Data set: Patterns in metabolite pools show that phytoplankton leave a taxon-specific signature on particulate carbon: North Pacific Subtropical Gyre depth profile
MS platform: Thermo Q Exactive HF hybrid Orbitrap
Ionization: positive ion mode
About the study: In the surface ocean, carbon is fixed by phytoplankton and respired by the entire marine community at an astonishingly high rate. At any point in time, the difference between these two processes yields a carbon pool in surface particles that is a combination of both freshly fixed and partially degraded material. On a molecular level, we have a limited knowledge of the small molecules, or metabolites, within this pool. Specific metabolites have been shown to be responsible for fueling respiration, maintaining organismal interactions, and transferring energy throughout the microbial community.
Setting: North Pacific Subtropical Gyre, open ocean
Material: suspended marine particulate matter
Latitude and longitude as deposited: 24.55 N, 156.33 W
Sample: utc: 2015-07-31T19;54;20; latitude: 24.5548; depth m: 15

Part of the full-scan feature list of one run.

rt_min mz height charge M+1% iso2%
14.91 680.481 7.7e4 1 49 14
15.04 111.021 7.6e4 - - -
15.14 111.021 7.7e4 - - -
15.15 593.599 1.5e5 1 37 -
16.67 144.102 7.2e4 - - -
16.96 247.167 4.7e4 - - -
17.10 123.092 4.9e4 - - -
17.21 104.108 1.1e5 - - -
17.35 225.196 7.3e4 - - -
17.67 94.066 2.3e5 - - -
17.70 111.021 1.0e5 - - -
17.70 139.988 5.3e4 - - -
17.70 200.147 2.0e5 - - -
17.70 205.017 1.3e5 - - -
17.70 114.559 8.3e4 - - -
17.71 162.043 2.7e5 - - -
17.73 132.531 5.4e4 - - -
17.75 131.534 1.3e5 - - -
17.75 110.522 5.9e4 - - -
17.81 109.023 4.4e4 - - -
17.92 387.199 4.9e4 - - -
17.96 146.981 1.3e5 1 5 -
17.96 182.985 4.9e4 - - -
17.98 126.103 4.0e5 - - -
17.98 112.087 3.7e5 - - -
17.98 111.092 3.7e5 - - -
17.98 108.069 2.0e5 - - -
17.98 151.098 1.9e5 - - -
17.98 138.103 1.4e5 - - -
17.98 165.114 1.2e5 - - -
17.98 124.063 8.2e4 - - -
17.98 142.098 5.6e4 - - -
17.98 190.109 5.4e4 - - -
17.98 113.108 5.3e4 - - -
17.98 96.064 4.5e4 - - -
17.98 131.082 4.4e4 - - -
17.98 123.075 1.3e5 - - -
17.98 128.082 1.0e5 - - -
18.00 98.048 3.0e5 - - -
18.00 101.067 2.4e5 - - -
18.00 133.061 6.7e4 - - -
